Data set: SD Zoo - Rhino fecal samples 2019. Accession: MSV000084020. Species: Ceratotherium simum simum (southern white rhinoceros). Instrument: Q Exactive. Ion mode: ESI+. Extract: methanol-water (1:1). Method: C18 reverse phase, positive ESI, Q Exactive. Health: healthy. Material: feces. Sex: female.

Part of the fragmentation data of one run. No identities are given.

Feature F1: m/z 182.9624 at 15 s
strong (>30%): 134.9990 153.0095 162.9939
medium (5-30%): 116.9883 136.0000 144.9834 154.0105 158.9721 163.9946 172.9781 176.9834
weak (<5%): 105.0034 113.9638 117.9895 143.0196

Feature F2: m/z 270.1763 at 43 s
strong (>30%): 270.1761
medium (5-30%): 62.8865 71.0791 94.9188 124.8325 150.9623 167.0118

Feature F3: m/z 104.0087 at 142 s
strong (>30%): 97.0077
medium (5-30%): 60.9869 78.9973 84.9599 99.0034
weak (<5%): 56.9652 58.0656

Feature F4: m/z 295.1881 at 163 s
strong (>30%): 295.1873
weak (<5%): 65.4098 65.7398 67.1634 69.7783 75.6077 159.4882

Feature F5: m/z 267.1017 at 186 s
strong (>30%): 107.0491 121.0648 145.0648 239.1070 248.0784 249.0918 267.0993
medium (5-30%): 108.0524 110.9333 121.0287 123.0446 150.1146 173.0601 204.0447 209.0775 221.0963 237.0913

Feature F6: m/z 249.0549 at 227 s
strong (>30%): 249.0548
medium (5-30%): 157.1022 231.1009

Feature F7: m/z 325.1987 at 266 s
strong (>30%): 325.1984
medium (5-30%): 72.0402 83.0498 91.0544 93.0700 95.0855 109.1013 119.0856 121.1014 161.1316 171.0604 213.1644 307.2410
weak (<5%): 75.8936

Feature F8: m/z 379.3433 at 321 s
strong (>30%): 379.3429
medium (5-30%): 114.1021 134.0958 292.2639

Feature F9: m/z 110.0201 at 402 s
strong (>30%): 87.0042
medium (5-30%): 67.0547 77.9990 88.0044 96.0094
weak (<5%): 72.9373 79.0545 81.0702 90.9478 97.0097

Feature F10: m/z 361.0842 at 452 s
strong (>30%): 57.0704 116.0531 172.1156
medium (5-30%): 59.9907 73.8763 260.8715

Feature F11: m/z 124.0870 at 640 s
strong (>30%): 124.0871
medium (5-30%): 83.0607

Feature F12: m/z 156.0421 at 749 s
strong (>30%): 72.9374 90.9479 113.9637 131.9744 156.0421
medium (5-30%): 74.0967 114.9660 115.9642 126.9556 130.0630
weak (<5%): 55.9676 56.9649 73.9380 75.9594 96.9376 122.9648
